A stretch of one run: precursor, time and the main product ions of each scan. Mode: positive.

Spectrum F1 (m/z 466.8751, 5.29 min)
125.010 37
157.057 29
184.075 100
211.146 35
217.028 34
264.114 47
281.895 36
282.888 33
298.905 40
310.918 46
319.821 34
329.846 33
329.958 32
340.375 34
350.879 32
352.136 30
352.871 34
358.841 40
387.901 29
388.905 34
390.359 44
400.996 36

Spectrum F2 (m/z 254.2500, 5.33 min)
93.064 37
109.105 40
121.107 38
134.944 66
139.112 37
157.064 51
158.934 37
160.921 41
160.977 41
170.104 45
190.931 36
195.911 46
198.916 100
203.922 52
216.932 41
228.893 39
230.919 45
234.845 37
234.952 71
237.025 38
239.938 52
248.943 45

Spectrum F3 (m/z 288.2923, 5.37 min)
102.092 57
106.086 97
135.083 31
166.868 30
168.215 29
180.948 33
188.929 31
194.915 36
200.934 39
201.056 42
201.914 34
226.913 32
236.954 38
239.938 29
242.241 34
252.934 29
253.942 34
256.932 44
259.910 39
268.900 37
270.285 69
288.291 100

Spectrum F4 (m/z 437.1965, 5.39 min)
119.944 6
191.102 5
239.938 5
244.909 6
262.096 6
289.887 9
292.914 7
297.881 6
303.123 8
305.124 6
309.226 6
318.882 8
338.366 8
338.860 5
340.826 6
351.834 6
359.887 9
377.850 7
392.863 5
396.893 5
431.864 7
437.198 100

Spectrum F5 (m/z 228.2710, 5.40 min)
98.960 40
115.997 39
116.962 46
122.951 41
134.942 47
135.002 47
139.013 43
144.001 48
145.933 50
147.915 58
150.961 44
153.062 46
155.884 44
174.983 38
176.902 38
176.982 58
177.914 37
177.986 42
186.962 48
200.948 100
201.033 43
214.931 49

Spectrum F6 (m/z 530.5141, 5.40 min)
133.076 23
148.000 27
301.944 22
359.373 22
378.872 31
394.182 27
409.835 30
412.859 22
415.398 22
424.493 23
437.201 100
438.202 27
442.479 25
458.317 24
464.812 22
471.141 26
471.841 24
493.372 22
506.814 46
507.500 22
509.096 25
512.836 25

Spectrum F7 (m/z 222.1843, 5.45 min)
95.979 40
98.986 26
101.947 26
116.933 93
118.922 28
120.959 51
121.021 31
122.951 33
134.942 60
135.940 44
140.957 100
149.060 29
152.960 43
153.950 34
158.974 63
159.951 37
171.926 33
176.980 93
178.951 38
197.944 26
200.946 40
203.927 28

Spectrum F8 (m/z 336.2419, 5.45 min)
109.107 36
129.103 100
152.958 39
205.916 39
216.932 36
226.949 39
241.139 37
243.149 38
247.948 38
251.929 57
255.893 40
259.913 54
266.968 35
269.952 34
274.892 60
276.891 86
294.904 71
300.914 41
305.882 36
312.918 56
320.882 36
330.917 43

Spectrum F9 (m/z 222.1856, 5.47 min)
101.948 88
116.933 87
116.992 54
122.948 89
124.053 43
128.928 46
134.943 95
135.970 51
136.937 51
140.959 100
144.042 43
150.952 40
158.968 81
159.021 50
160.898 46
169.964 53
170.966 47
173.915 57
176.987 49
180.900 76
191.997 39
213.085 40

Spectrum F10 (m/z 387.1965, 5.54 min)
143.086 14
174.919 15
175.017 100
176.024 15
193.029 18
210.944 14
227.050 15
231.081 15
232.964 13
259.022 14
275.072 26
280.910 15
292.904 16
297.903 14
299.899 14
327.886 19
328.875 15
363.805 16
367.370 15
368.848 13
373.888 16
378.361 14

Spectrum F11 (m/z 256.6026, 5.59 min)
98.976 26
105.067 23
107.086 62
110.975 26
111.023 16
119.086 16
124.997 21
135.082 100
150.046 20
155.929 19
156.040 26
158.998 16
168.070 15
169.053 28
176.936 16
181.071 29
191.039 21
198.921 17
203.024 24
215.974 15
238.925 18
251.059 17

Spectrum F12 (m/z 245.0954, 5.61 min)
98.976 31
107.086 48
110.975 24
112.993 16
119.086 13
124.994 12
128.987 14
134.035 11
135.081 100
136.082 12
136.991 13
140.986 15
147.039 16
158.998 13
160.046 16
161.095 17
173.017 11
185.010 13
203.024 16
209.051 17
221.967 11
230.933 18

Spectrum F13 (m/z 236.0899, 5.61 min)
98.976 36
105.071 24
107.086 74
110.973 30
119.082 28
125.041 27
130.046 29
134.941 22
134.983 24
135.081 100
140.984 38
143.953 24
155.058 27
159.001 59
160.939 31
164.935 24
179.047 23
187.951 28
200.928 28
200.950 28
222.945 26
230.948 24

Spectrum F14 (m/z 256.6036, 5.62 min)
99.984 29
105.068 39
107.088 48
125.052 29
126.031 28
133.066 36
134.111 28
135.036 31
135.080 100
135.106 29
136.991 48
140.987 50
155.002 37
157.039 29
165.913 30
169.050 65
172.062 43
181.066 30
212.929 46
214.927 29
234.941 50
235.941 37

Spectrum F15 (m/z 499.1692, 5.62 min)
124.993 48
136.986 21
143.003 28
185.012 94
233.048 46
235.068 29
248.075 22
251.062 36
277.076 37
282.868 25
287.054 21
334.080 23
365.095 25
379.341 21
390.870 20
437.199 100
438.200 54
453.158 33
454.158 28
471.182 50
472.176 23
477.852 21

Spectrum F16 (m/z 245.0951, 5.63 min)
98.977 18
107.087 17
110.976 39
112.993 15
118.047 16
119.089 29
128.988 26
134.025 17
135.081 100
140.990 17
141.036 17
155.001 24
163.056 17
165.045 17
169.055 18
194.918 18
202.956 17
214.086 16
217.985 19
219.233 15
226.907 17
231.932 17

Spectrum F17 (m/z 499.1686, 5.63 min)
98.978 38
119.087 23
143.003 41
170.994 33
185.011 32
201.061 23
233.049 33
251.073 24
253.089 24
268.948 26
270.073 22
271.078 25
277.070 22
296.087 22
313.922 23
318.026 22
434.312 23
437.195 100
438.197 29
453.160 31
464.812 24
471.175 49

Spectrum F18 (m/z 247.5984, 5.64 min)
91.062 23
98.979 39
105.025 20
105.066 33
107.085 56
110.973 27
113.917 20
117.074 21
119.087 24
124.992 21
127.005 25
132.035 20
133.041 23
135.082 100
140.987 20
169.051 39
178.057 35
186.899 20
192.955 24
207.980 20
209.052 34
222.929 23

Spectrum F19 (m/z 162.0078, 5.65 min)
88.955 35
97.959 27
97.990 32
101.950 50
115.971 100
119.063 41
119.087 34
120.948 29
124.011 28
124.974 40
133.982 44
134.943 31
135.110 38
138.036 35
138.954 37
138.973 29
142.986 49
146.088 37
148.112 44
154.996 33
156.964 71
158.910 26

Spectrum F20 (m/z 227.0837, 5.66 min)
91.064 45
100.954 42
107.083 93
110.073 41
126.995 55
143.999 42
152.944 42
154.998 40
155.921 72
156.043 50
157.054 52
160.941 41
163.051 51
166.961 42
174.988 55
184.056 61
191.945 42
192.939 42
192.958 47
205.011 40
209.951 100
212.136 40

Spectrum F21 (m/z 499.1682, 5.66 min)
116.072 17
128.995 17
143.005 27
215.040 15
231.022 18
233.051 23
235.050 15
248.049 15
251.059 24
277.083 17
289.078 26
293.076 19
307.090 25
319.085 17
370.926 15
396.255 16
409.932 15
437.194 100
438.200 35
453.165 29
471.172 18
489.196 17

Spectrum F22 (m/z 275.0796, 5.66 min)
102.014 28
107.086 30
110.100 29
119.087 46
125.026 49
126.025 27
135.080 100
143.000 28
147.041 31
158.928 26
169.054 60
194.973 31
203.907 31
208.957 26
212.945 36
217.102 32
222.959 29
225.022 35
230.939 48
233.037 31
234.952 46
240.265 29

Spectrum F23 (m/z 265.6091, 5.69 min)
98.980 28
107.087 48
110.974 37
115.033 30
126.969 29
128.986 34
135.080 89
140.988 32
141.036 33
155.921 33
156.044 37
164.067 29
169.054 100
178.056 62
184.927 32
195.913 31
200.927 30
209.049 28
222.938 27
230.930 28
233.046 32
252.918 34

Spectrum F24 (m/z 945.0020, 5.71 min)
175.038 62
217.134 53
230.114 83
257.123 46
324.938 66
406.414 42
466.887 42
514.286 64
687.108 61
689.332 47
735.676 79
769.187 61
782.659 64
783.973 93
786.672 47
800.132 51
802.267 80
802.622 68
819.706 100
837.580 55
838.173 84
944.997 55

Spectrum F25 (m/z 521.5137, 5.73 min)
123.044 30
163.018 39
184.074 100
185.074 33
330.993 31
341.775 37
349.906 37
357.166 31
367.370 36
386.785 37
386.851 35
397.873 30
410.214 32
438.190 37
439.216 39
442.499 44
451.491 30
460.497 60
461.839 32
480.490 62
507.512 45
519.328 34

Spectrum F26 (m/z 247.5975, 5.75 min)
87.016 25
91.057 22
98.975 32
107.086 61
112.995 22
114.030 25
119.083 26
123.036 34
128.986 44
131.004 22
135.081 100
136.991 30
141.038 25
146.998 32
154.999 43
165.006 22
169.052 78
178.068 22
187.155 24
200.950 22
203.026 24
210.052 27

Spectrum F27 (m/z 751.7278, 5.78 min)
117.069 37
135.053 30
136.075 53
137.079 30
249.158 100
277.158 52
335.239 47
348.197 39
365.138 30
390.288 30
391.230 39
437.201 81
438.205 59
519.027 34
590.765 30
624.350 39
631.376 42
633.203 41
650.776 29
652.711 33
687.092 42
747.632 30

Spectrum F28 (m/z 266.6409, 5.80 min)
98.976 19
105.069 13
107.086 37
110.976 22
114.033 14
119.087 20
128.989 13
134.029 16
135.081 100
136.083 21
140.989 32
147.040 24
150.043 23
156.043 25
162.949 13
169.053 68
177.007 17
184.073 18
185.014 25
192.955 15
209.049 16
251.059 15

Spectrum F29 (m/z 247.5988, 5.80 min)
98.976 18
105.070 16
107.087 60
108.089 11
110.976 38
112.992 15
123.040 27
124.992 16
128.987 19
135.081 100
136.086 13
140.987 33
141.040 10
142.047 22
149.053 12
155.003 19
156.045 26
158.999 11
169.054 13
172.063 12
200.948 11
209.046 19

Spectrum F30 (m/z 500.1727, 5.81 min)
124.991 43
136.991 61
155.006 50
166.999 43
185.012 51
203.025 46
209.047 52
231.021 54
233.057 63
235.065 45
245.058 49
251.063 100
277.078 44
289.078 43
307.086 53
311.075 47
319.087 77
337.095 54
365.098 79
453.166 54
471.181 51
498.362 47

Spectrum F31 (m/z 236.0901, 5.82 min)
87.019 58
97.994 60
98.978 54
105.072 62
105.957 56
107.084 95
125.026 89
135.036 55
135.083 92
140.033 62
140.987 57
148.034 58
150.041 61
156.048 64
170.014 56
170.949 66
182.944 66
188.965 61
198.920 58
200.921 100
220.100 53
223.101 54

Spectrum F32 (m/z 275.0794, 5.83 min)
107.087 65
111.021 31
134.944 40
135.083 100
140.045 30
141.041 32
149.033 29
152.949 49
156.044 81
158.996 38
162.947 37
169.054 75
176.907 34
176.939 29
178.060 30
178.999 34
184.072 37
191.035 37
197.010 31
203.026 30
203.104 30
222.941 30

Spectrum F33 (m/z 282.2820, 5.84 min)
95.082 43
96.080 44
96.094 47
97.090 56
107.087 73
119.052 51
121.105 46
135.082 75
142.057 58
150.046 50
153.062 50
156.175 41
198.115 41
219.899 41
220.919 50
253.276 66
262.257 57
263.253 51
264.273 64
266.287 100
269.923 41
270.924 44

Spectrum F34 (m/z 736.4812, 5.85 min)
160.046 2
227.174 2
284.884 2
300.100 2
318.214 2
322.275 11
323.281 4
344.141 1
426.052 2
431.438 1
436.093 2
437.133 2
437.198 100
437.965 1
438.201 27
439.208 5
449.042 1
455.204 3
536.838 1
558.767 2
644.617 2
666.671 1

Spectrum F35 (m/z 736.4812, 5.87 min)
107.966 6
120.082 8
143.119 5
159.096 6
182.029 7
277.164 6
282.159 6
321.146 7
322.275 16
437.198 100
438.198 43
439.208 12
459.046 6
461.865 7
509.666 6
512.280 5
519.889 6
533.281 7
537.050 8
601.240 7
606.326 6
618.847 7

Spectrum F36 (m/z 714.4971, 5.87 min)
104.104 26
111.122 21
224.110 22
226.952 25
282.281 100
283.284 35
299.143 20
315.172 19
322.278 22
428.232 21
431.132 23
446.890 22
454.160 19
459.046 20
470.126 23
504.320 21
519.767 22
532.797 22
538.143 20
569.084 20
596.861 21
685.047 22

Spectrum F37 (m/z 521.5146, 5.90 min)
193.165 28
252.722 30
256.023 32
301.906 33
322.283 34
337.279 100
338.275 49
339.850 29
346.108 30
364.929 31
368.882 32
395.989 39
419.847 32
426.837 42
450.199 32
456.818 29
470.843 28
480.422 41
480.490 33
480.990 51
498.504 28
507.534 33

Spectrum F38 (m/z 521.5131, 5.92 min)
220.068 50
313.239 49
322.278 94
332.406 45
337.274 96
338.305 52
349.683 45
387.866 60
403.135 54
408.849 62
424.464 50
438.207 47
439.220 47
442.517 66
448.338 61
451.502 100
456.330 47
461.194 46
480.221 47
498.994 52
507.992 60
510.012 56

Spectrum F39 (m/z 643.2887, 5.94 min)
107.979 20
140.076 22
162.077 25
241.025 23
260.025 25
283.022 47
287.243 25
361.278 55
398.278 22
431.422 26
432.307 20
460.830 25
461.189 20
463.230 29
464.237 44
479.349 20
481.253 20
518.937 26
524.861 30
536.819 24
600.269 20
643.295 100

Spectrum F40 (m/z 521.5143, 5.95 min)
106.051 54
126.062 18
155.008 25
164.010 20
173.018 34
226.955 15
263.243 32
264.243 18
337.276 100
339.282 21
361.277 18
417.240 15
421.059 16
426.829 15
442.487 19
451.495 16
480.500 15
481.237 61
482.977 15
486.812 14
498.488 32
498.984 15

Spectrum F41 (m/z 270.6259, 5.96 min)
107.088 30
111.982 24
120.036 27
135.039 25
135.083 93
136.084 24
136.933 100
154.941 35
169.054 31
171.051 45
172.952 41
178.058 31
182.055 25
192.957 34
207.085 25
209.059 25
210.969 44
214.921 29
223.955 27
229.074 30
239.935 26
257.062 24

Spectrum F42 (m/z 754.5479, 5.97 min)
135.085 32
140.963 30
342.184 31
350.901 40
373.280 41
374.299 38
415.244 34
452.232 30
488.346 34
532.154 51
539.183 37
564.431 34
592.919 32
600.981 31
608.437 34
611.443 38
629.213 32
663.130 30
669.742 37
687.838 30
711.362 31
754.551 100

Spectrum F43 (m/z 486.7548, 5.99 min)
181.027 45
240.105 100
280.145 96
285.933 45
289.156 45
294.901 43
313.915 49
319.191 42
330.925 42
352.683 41
363.915 41
372.834 40
392.848 50
393.436 39
402.024 39
419.717 47
420.716 48
421.709 41
423.480 47
427.862 46
448.773 42
459.746 46

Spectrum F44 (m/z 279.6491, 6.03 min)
112.994 63
125.001 43
133.041 32
136.932 84
154.941 35
162.952 32
169.057 36
181.028 32
182.026 36
184.074 100
185.905 35
190.973 35
200.926 37
213.943 40
217.950 35
222.181 35
234.990 32
237.076 33
241.108 38
241.176 36
252.918 37
262.845 39

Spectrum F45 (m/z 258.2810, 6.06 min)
107.087 35
119.085 25
133.982 23
165.923 19
176.947 18
181.945 21
182.909 25
193.082 29
194.915 18
200.925 41
201.927 22
204.920 21
214.200 25
215.933 22
216.929 27
218.939 71
230.930 23
231.091 23
235.933 20
236.949 100
254.959 75
256.302 29

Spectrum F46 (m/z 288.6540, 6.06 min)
104.107 33
105.027 25
112.990 23
173.934 22
177.034 26
184.074 100
199.096 31
210.970 27
214.942 25
226.018 22
227.973 22
229.988 22
230.924 22
237.995 31
239.933 26
252.944 28
256.008 65
264.946 24
266.081 25
268.900 25
269.239 25
281.100 26

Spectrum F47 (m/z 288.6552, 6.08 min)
100.974 28
104.111 85
140.099 27
162.942 45
166.061 48
177.028 60
180.961 38
181.025 30
184.075 94
192.958 62
199.931 29
203.922 27
204.921 27
210.971 29
223.116 31
228.979 41
233.090 100
233.925 30
237.995 47
240.106 51
254.999 27
256.002 80

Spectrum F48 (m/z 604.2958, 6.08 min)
104.108 100
105.110 39
188.093 20
290.263 18
319.201 17
337.277 25
394.862 17
431.199 17
431.806 20
454.801 17
461.204 17
473.186 27
473.209 24
474.577 22
488.249 16
500.218 24
502.264 54
507.229 17
541.278 25
558.294 49
560.287 31
604.296 23

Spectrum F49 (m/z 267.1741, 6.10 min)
98.984 100
101.008 13
104.059 15
105.082 11
112.993 13
128.986 15
133.064 17
136.928 14
152.949 13
178.964 14
180.886 11
180.908 12
195.913 12
200.957 17
212.107 11
220.925 14
224.939 12
231.935 13
238.123 12
238.928 14
240.935 15
241.934 17

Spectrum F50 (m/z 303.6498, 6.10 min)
91.051 33
104.106 64
117.069 33
122.125 32
135.113 37
136.929 42
139.027 31
158.041 42
184.075 60
188.063 38
198.894 38
199.127 36
199.999 31
202.928 33
212.239 100
240.228 34
240.915 37
251.920 52
261.987 34
269.265 35
288.922 32
293.909 39

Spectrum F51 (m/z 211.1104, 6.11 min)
88.952 44
106.966 32
115.969 43
118.077 36
118.918 72
120.956 28
122.950 62
124.977 100
134.948 54
140.957 57
142.957 41
142.983 51
150.957 40
152.958 29
158.970 38
167.934 34
168.957 34
172.966 46
173.027 32
176.983 32
194.903 38
196.898 41

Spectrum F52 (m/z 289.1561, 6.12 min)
102.093 64
105.070 77
112.995 71
114.920 81
118.923 97
144.915 70
149.016 69
158.933 61
160.926 74
173.008 79
174.988 70
185.910 62
190.876 72
212.923 66
213.923 58
218.876 84
226.012 68
230.932 100
237.997 60
238.953 68
248.955 61
277.005 72

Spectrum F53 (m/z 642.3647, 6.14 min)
122.059 10
152.071 10
188.095 32
205.197 11
206.103 28
220.041 10
339.292 100
340.295 46
357.064 11
357.144 13
358.152 10
363.141 10
375.024 10
540.309 26
541.318 10
558.321 34
559.325 16
575.936 9
576.328 10
581.437 10
588.341 14
606.334 10

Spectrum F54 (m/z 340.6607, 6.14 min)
102.056 39
107.087 47
197.991 40
210.969 53
224.914 44
232.946 45
242.924 44
244.921 41
263.996 41
269.886 43
277.920 40
278.919 49
281.932 50
282.913 45
290.131 42
291.682 40
296.021 100
296.875 42
297.894 57
299.897 46
314.046 42
324.021 47

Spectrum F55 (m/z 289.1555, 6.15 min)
98.986 27
104.107 33
105.111 33
112.991 62
118.923 59
120.967 31
121.017 60
125.000 51
136.930 56
140.932 30
154.942 30
162.948 67
172.955 32
184.074 100
204.917 34
210.886 32
212.917 29
221.013 29
240.043 35
240.102 31
247.050 28
278.936 35

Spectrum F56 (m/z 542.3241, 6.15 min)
104.108 84
117.074 24
184.072 100
208.003 39
246.057 26
313.279 36
339.291 31
374.831 31
381.320 28
395.485 88
405.162 25
405.492 24
424.476 28
430.191 25
431.695 27
442.488 29
451.479 26
452.008 24
483.261 43
484.257 53
485.261 26
501.094 28

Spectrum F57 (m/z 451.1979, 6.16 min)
95.088 31
104.109 35
140.142 31
292.914 30
299.918 33
326.839 29
342.058 35
347.220 29
350.871 28
352.136 53
356.012 30
368.882 47
369.140 100
370.673 35
371.164 30
371.851 32
377.839 28
402.847 30
403.015 29
405.167 95
405.267 34
437.203 28

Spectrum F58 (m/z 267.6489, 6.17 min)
104.108 30
112.991 40
125.001 100
136.929 40
139.923 18
158.038 19
162.949 23
163.156 17
166.064 38
180.957 31
181.029 47
184.075 97
184.100 18
213.923 19
216.983 24
221.926 19
224.110 18
228.984 26
240.038 25
240.103 77
240.941 19
241.953 18

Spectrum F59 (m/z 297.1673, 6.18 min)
125.002 33
150.036 30
151.020 33
176.939 31
184.075 90
199.934 30
210.981 28
214.929 31
227.973 43
230.937 35
232.926 43
239.945 28
240.101 69
252.912 28
256.002 49
258.256 37
258.280 32
260.915 30
279.899 28
280.074 30
286.909 32
295.196 100

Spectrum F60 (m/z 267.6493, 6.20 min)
98.986 39
104.106 41
105.107 35
112.992 69
113.031 37
118.924 46
125.004 36
135.087 38
136.933 92
138.937 41
154.941 51
184.074 100
184.951 35
192.964 40
198.968 41
214.963 44
216.990 50
219.047 43
224.937 35
240.029 52
240.101 36
255.969 35

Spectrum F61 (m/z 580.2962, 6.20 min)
104.108 73
155.018 50
195.005 41
196.976 41
234.184 38
236.982 36
308.072 45
314.070 38
339.298 53
349.222 40
411.921 38
421.198 37
426.336 36
431.193 71
432.192 39
433.203 39
437.924 45
450.254 36
478.255 100
486.812 41
491.063 43
560.099 40

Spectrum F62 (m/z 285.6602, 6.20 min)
136.932 42
141.976 26
154.945 41
160.999 29
162.949 26
184.073 100
193.030 27
210.973 26
211.143 27
212.952 26
215.004 29
231.942 30
238.937 36
240.101 31
240.920 28
258.033 26
260.918 37
262.926 60
262.945 26
268.300 74
269.303 47
280.937 40

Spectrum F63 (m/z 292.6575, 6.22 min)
97.973 38
98.978 43
125.002 48
137.917 42
152.951 38
154.941 47
162.945 68
167.037 43
181.031 100
184.074 57
196.934 40
212.928 36
214.917 42
224.891 44
225.061 46
228.930 38
240.100 64
244.053 38
249.172 40
251.989 59
253.080 46
258.923 38

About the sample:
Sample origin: Homo sapiens
Acquired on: maXis
Run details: method: Bruker maXis qTOF, positive mode, LC-MS/MS; clinical group: cystic fibrosis; material: sputum; extract: ethyl acetate then methanol
Data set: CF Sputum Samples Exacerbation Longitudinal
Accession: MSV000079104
